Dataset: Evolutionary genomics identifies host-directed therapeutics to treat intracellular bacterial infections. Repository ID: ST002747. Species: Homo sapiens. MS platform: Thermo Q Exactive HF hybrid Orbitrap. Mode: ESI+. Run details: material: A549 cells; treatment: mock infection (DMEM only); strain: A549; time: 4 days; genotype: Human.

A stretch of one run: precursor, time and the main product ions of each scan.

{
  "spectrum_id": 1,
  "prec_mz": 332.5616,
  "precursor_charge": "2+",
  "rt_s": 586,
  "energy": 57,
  "peak_list": {"56.6792": 22, "78.0339": 42, "80.0495": 140, "84.0807": 65, "96.0443": 51, "97.0284": 142, "98.9839": 46, "106.0288": 57, "119.0350": 53, "123.0553": 1000, "136.0617": 854, "137.0457": 36, "146.9508": 29, "219.2044": 50, "232.0841": 40, "239.9012": 34, "359.7527": 33, "428.0335": 164, "434.7057": 32}
}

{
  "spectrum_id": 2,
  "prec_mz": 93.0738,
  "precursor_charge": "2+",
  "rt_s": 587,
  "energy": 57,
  "peak_list": {"50.6326": 661, "51.1278": 743, "54.7474": 754, "61.2402": 699, "77.3940": 734, "91.4213": 768, "93.0738": 830, "106.5285": 1000, "140.2981": 713}
}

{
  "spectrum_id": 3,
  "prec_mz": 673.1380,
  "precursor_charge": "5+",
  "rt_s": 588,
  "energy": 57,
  "peak_list": {"238.2483": 7, "240.0970": 8, "251.1137": 13, "253.1655": 11, "259.1557": 10, "269.1224": 8, "284.1255": 11, "297.1664": 7, "311.1345": 8, "356.1559": 7, "570.8206": 8, "611.5149": 6, "623.3426": 11, "628.2728": 18, "629.2631": 8, "658.3399": 13, "661.5281": 11, "664.1374": 15, "664.3368": 12, "664.5374": 17, "667.1371": 8, "669.7336": 17, "669.9343": 11, "670.1241": 7, "670.3361": 18, "673.1367": 1000, "684.3554": 14, "872.7053": 8, "894.3740": 10, "1161.5487": 8}
}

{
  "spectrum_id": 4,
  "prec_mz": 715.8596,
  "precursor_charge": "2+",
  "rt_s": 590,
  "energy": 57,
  "peak_list": {"101.0712": 15, "129.1023": 118, "141.0663": 11, "141.1025": 109, "169.0975": 92, "178.9581": 11, "186.0873": 11, "203.0666": 12, "212.1030": 11, "221.0912": 14, "240.1333": 54, "256.0909": 9, "276.1552": 67, "282.9026": 9, "311.1704": 23, "375.2241": 16, "425.2124": 13, "476.2720": 37, "505.6922": 10, "519.7479": 19, "528.7521": 12, "569.2823": 17, "627.2747": 11, "680.3400": 68, "680.8512": 17, "706.8528": 33, "707.3513": 26, "715.8597": 1000, "955.4445": 30, "1006.4963": 17, "1056.5021": 12, "1120.5411": 34, "1137.5508": 18, "1155.5626": 27, "1191.5765": 25, "1262.6196": 33}
}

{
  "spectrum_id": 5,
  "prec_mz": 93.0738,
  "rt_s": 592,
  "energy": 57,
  "peak_list": {"51.8044": 814, "52.0010": 822, "55.9010": 815, "70.3192": 1000, "79.0147": 866, "81.1209": 963}
}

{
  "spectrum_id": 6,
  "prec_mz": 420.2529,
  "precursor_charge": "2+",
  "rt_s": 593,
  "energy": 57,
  "peak_list": {"62.3586": 28, "66.9584": 29, "68.7286": 31, "70.0652": 836, "71.0858": 31, "71.7872": 29, "72.0809": 48, "75.0602": 30, "77.3992": 27, "80.4614": 32, "84.0808": 884, "98.0599": 44, "119.2049": 34, "129.1022": 1000, "130.1056": 36, "154.0134": 35, "167.5349": 33, "200.1391": 209, "259.8056": 30, "278.5334": 30, "297.1957": 40, "320.6866": 486, "451.0218": 36, "487.5274": 34, "640.3651": 343, "641.3597": 53, "713.4843": 35}
}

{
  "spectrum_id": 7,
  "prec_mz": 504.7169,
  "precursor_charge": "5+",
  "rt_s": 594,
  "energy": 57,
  "peak_list": {"192.1133": 33, "195.1121": 59, "197.1037": 21, "203.1494": 23, "209.1382": 20, "212.1392": 19, "237.1337": 35, "242.1615": 80, "306.1909": 29, "334.1886": 30, "374.7848": 16, "407.2361": 25, "424.3026": 75, "425.3044": 25, "452.2989": 69, "487.3029": 31, "487.7055": 27, "501.9118": 29, "504.7174": 1000, "598.6138": 25, "619.6371": 28, "830.5511": 22, "1198.0203": 19, "1862.1705": 20}
}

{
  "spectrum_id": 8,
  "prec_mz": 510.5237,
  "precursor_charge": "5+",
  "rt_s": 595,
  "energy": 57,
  "peak_list": {"194.1282": 48, "510.5236": 1000, "640.5539": 52, "1370.2468": 61, "1859.2046": 62}
}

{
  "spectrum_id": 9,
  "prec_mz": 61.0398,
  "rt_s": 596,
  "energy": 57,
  "peak_list": {"52.2322": 33, "61.0398": 1000}
}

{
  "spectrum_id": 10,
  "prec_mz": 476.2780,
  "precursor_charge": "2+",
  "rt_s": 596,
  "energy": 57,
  "peak_list": {"66.1654": 24, "68.7511": 24, "70.0652": 1000, "71.0491": 40, "71.0605": 215, "84.0445": 70, "88.0869": 58, "97.0761": 45, "98.0599": 30, "102.1292": 26, "115.0867": 36, "126.1024": 70, "130.0496": 28, "147.0764": 58, "154.0974": 56, "172.1075": 35, "183.1238": 44, "211.1194": 44, "216.5971": 95, "220.2191": 28, "244.1301": 43, "302.6443": 41, "340.7824": 26, "441.2522": 50, "460.7569": 75, "476.2780": 955, "554.8466": 31, "618.7509": 32}
}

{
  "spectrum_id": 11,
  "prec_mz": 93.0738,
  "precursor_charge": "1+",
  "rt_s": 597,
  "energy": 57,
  "peak_list": {"50.9915": 738, "51.0463": 771, "51.9535": 755, "52.9637": 773, "58.9660": 679, "62.9156": 714, "71.0456": 905, "71.0798": 699, "73.0850": 965, "75.0414": 671, "76.9561": 693, "77.0865": 712, "79.9028": 784, "82.0474": 1000, "84.9130": 663, "86.9494": 808, "90.0559": 726, "93.0741": 803}
}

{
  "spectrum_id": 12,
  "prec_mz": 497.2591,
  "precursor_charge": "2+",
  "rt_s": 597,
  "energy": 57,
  "peak_list": {"69.7238": 16, "70.0652": 192, "72.0807": 52, "84.0443": 57, "84.0808": 1000, "85.0395": 21, "91.0543": 150, "95.0602": 19, "102.0549": 22, "107.0493": 50, "112.0870": 48, "115.0866": 40, "119.0490": 67, "122.0630": 17, "127.0500": 31, "129.1024": 138, "136.0759": 223, "142.6870": 19, "172.0727": 34, "173.0906": 19, "179.3995": 17, "211.1560": 18, "218.6350": 20, "218.6568": 22, "235.1058": 18, "251.1149": 23, "258.5027": 20, "262.8483": 17, "269.1248": 20, "302.6472": 19, "385.1711": 20, "412.4990": 20, "488.7470": 66, "497.2591": 916, "865.4134": 61}
}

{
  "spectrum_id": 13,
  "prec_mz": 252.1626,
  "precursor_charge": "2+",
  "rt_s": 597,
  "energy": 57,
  "peak_list": {"55.6924": 29, "56.0497": 108, "57.9077": 28, "58.0653": 104, "59.0734": 33, "60.0445": 29, "60.0811": 46, "67.0542": 65, "69.0699": 37, "70.0651": 71, "82.0651": 48, "84.0443": 60, "84.0808": 1000, "85.0643": 46, "86.0964": 80, "100.0754": 176, "117.1025": 151, "129.1023": 73, "130.0867": 35, "147.1124": 36, "169.0971": 102, "173.1286": 35, "175.1194": 36, "183.1484": 38, "213.0137": 28, "217.5035": 30, "228.1719": 56, "234.1524": 48, "243.1580": 151, "243.6548": 101, "252.1640": 378, "258.3837": 32, "293.9241": 30, "373.9602": 30, "375.2287": 183, "463.2917": 31}
}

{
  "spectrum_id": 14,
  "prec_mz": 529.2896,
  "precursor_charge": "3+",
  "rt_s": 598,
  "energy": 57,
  "peak_list": {"129.1024": 734, "133.0610": 121, "141.1024": 148, "146.4406": 83, "154.6859": 81, "162.0209": 84, "169.0966": 135, "170.1013": 105, "183.0760": 233, "319.5689": 106, "456.9220": 218, "462.5963": 1000, "462.9304": 290, "486.2737": 196, "486.6114": 140, "523.9528": 121, "529.2866": 708, "644.8623": 111, "684.8779": 188, "693.3910": 705, "693.8918": 236, "696.8365": 105, "728.9108": 119}
}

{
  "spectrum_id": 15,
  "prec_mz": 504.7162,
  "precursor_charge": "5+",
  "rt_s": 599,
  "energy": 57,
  "peak_list": {"192.1132": 34, "197.1039": 28, "219.9211": 27, "242.1613": 44, "424.3058": 50, "452.2963": 41, "504.7174": 1000, "574.7912": 32, "619.6361": 34}
}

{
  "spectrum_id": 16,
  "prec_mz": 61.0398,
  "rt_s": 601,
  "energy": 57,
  "peak_list": {"53.7118": 33, "61.0398": 1000}
}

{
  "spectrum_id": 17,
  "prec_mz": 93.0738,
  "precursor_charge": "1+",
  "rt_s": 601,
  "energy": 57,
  "peak_list": {"93.0742": 1000}
}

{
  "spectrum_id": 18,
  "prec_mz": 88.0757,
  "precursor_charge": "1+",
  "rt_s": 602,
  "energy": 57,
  "peak_list": {"70.0653": 347, "88.0757": 1000}
}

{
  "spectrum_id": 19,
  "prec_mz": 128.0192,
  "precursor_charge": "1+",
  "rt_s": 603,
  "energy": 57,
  "peak_list": {"54.0038": 302, "55.0545": 371, "82.0649": 1000, "92.9147": 349, "118.0337": 338}
}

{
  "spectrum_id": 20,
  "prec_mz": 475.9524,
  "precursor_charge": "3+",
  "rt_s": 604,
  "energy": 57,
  "peak_list": {"100.0756": 275, "110.0607": 165, "129.1025": 819, "131.4240": 129, "145.0971": 414, "150.8122": 155, "157.0966": 190, "173.0918": 370, "173.1277": 328, "179.4594": 160, "186.1231": 170, "193.2020": 150, "243.7273": 152, "249.3345": 147, "254.1509": 190, "337.6378": 141, "391.7909": 155, "399.9335": 143, "469.9435": 328, "527.3270": 1000, "527.8266": 174, "577.8495": 776, "578.3466": 242, "603.2578": 163, "627.3861": 714, "627.8884": 226}
}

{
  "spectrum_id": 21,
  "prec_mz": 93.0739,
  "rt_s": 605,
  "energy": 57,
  "peak_list": {"62.4044": 1000}
}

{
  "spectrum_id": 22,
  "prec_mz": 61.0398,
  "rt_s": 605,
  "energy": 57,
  "peak_list": {"53.5057": 34, "61.0398": 1000}
}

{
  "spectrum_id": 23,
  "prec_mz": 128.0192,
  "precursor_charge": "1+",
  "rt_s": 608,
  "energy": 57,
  "peak_list": {"82.0653": 1000, "86.9919": 555, "87.0194": 453, "118.0351": 872}
}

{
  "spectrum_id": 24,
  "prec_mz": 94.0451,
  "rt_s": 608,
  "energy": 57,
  "peak_list": {"54.0464": 170, "71.0292": 1000, "80.0344": 413}
}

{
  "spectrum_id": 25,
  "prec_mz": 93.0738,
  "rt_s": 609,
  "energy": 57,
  "peak_list": {"52.1537": 1000, "55.6800": 974, "58.3059": 928, "66.1162": 810, "73.8905": 905}
}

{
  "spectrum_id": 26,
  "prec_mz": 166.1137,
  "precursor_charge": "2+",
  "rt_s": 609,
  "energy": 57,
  "peak_list": {"50.1054": 14, "58.5688": 14, "60.0558": 269, "70.0652": 1000, "71.0493": 22, "72.0809": 19, "77.2817": 13, "83.8212": 13, "91.0463": 16, "98.0602": 14, "101.3843": 14, "112.0868": 69, "115.0871": 17, "116.0705": 61, "120.0809": 75, "130.0975": 42, "136.5895": 94, "139.6242": 16, "144.0643": 16, "158.0922": 26, "166.1136": 39, "175.1189": 238, "188.4878": 16, "216.5902": 62, "242.1227": 15, "302.6447": 35, "303.2123": 14, "320.9916": 16}
}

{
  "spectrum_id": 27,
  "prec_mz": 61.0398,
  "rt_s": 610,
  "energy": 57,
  "peak_list": {"61.0398": 1000}
}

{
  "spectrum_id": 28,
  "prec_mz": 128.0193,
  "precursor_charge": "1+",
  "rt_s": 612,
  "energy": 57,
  "peak_list": {"82.0651": 1000, "108.1271": 535}
}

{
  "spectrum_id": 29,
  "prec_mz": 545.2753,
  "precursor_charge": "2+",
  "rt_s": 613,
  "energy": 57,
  "peak_list": {"76.1324": 30, "83.0604": 170, "83.9490": 36, "84.0444": 66, "84.0808": 189, "93.0449": 77, "95.0608": 54, "95.5955": 40, "110.0713": 514, "112.0871": 80, "120.0808": 102, "129.1022": 37, "130.0866": 41, "131.4561": 32, "138.9129": 32, "169.1089": 42, "269.2838": 40, "297.1671": 47, "325.6741": 36, "366.5850": 34, "536.2694": 61, "536.7736": 44, "545.2747": 1000, "840.6731": 49}
}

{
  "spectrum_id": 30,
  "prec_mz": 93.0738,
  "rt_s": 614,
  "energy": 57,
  "peak_list": {"56.0049": 644, "67.9129": 604, "88.9135": 661, "93.0738": 1000}
}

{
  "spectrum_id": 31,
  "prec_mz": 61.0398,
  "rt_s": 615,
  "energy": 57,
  "peak_list": {"61.0398": 1000}
}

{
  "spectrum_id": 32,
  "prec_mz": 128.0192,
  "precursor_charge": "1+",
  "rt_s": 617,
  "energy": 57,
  "peak_list": {"82.0651": 1000, "86.0603": 586, "96.9172": 431, "118.0351": 495}
}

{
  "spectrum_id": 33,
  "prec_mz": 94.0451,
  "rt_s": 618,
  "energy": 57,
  "peak_list": {"62.0239": 118, "71.0291": 1000, "80.0345": 287, "90.1102": 106}
}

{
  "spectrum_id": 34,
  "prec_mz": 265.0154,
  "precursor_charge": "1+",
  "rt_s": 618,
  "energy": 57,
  "peak_list": {"53.9193": 61, "54.0797": 65, "70.0656": 63, "116.9883": 157, "134.9990": 375, "162.9935": 398, "163.8053": 64, "173.0695": 66, "190.9888": 219, "200.9732": 212, "206.1838": 83, "218.9836": 1000, "242.0001": 220}
}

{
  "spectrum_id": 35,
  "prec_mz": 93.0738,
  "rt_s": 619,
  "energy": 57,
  "peak_list": {"53.6248": 527, "56.1366": 729, "60.3940": 604, "64.4981": 853, "93.0735": 1000}
}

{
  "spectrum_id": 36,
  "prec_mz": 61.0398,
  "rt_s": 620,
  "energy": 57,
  "peak_list": {"56.4098": 28, "59.2060": 29, "61.0398": 1000}
}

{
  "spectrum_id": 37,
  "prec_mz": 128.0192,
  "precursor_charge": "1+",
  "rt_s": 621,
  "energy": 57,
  "peak_list": {"55.0544": 401, "82.0650": 1000, "83.0851": 419, "100.0234": 325}
}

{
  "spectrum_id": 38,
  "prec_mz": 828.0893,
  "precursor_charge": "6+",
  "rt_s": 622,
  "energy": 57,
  "peak_list": {"386.4791": 15, "399.3518": 15, "510.1589": 17, "745.1252": 17, "745.3789": 47, "806.5823": 18, "810.2433": 36, "810.5922": 32, "810.7489": 39, "810.9110": 20, "817.5707": 27, "818.4056": 25, "818.7369": 21, "819.4340": 21, "820.4236": 22, "824.9160": 34, "825.2488": 33, "825.4136": 83, "826.4227": 38, "828.0843": 1000, "911.1990": 24, "946.8771": 25, "972.6862": 35, "993.4979": 47, "1148.0001": 17, "2803.3142": 19, "3123.7415": 17, "3276.0522": 18}
}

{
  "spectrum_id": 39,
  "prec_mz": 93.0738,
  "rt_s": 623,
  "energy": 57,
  "peak_list": {"85.3946": 1000}
}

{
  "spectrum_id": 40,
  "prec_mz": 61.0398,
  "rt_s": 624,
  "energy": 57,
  "peak_list": {"55.8224": 28, "61.0398": 1000}
}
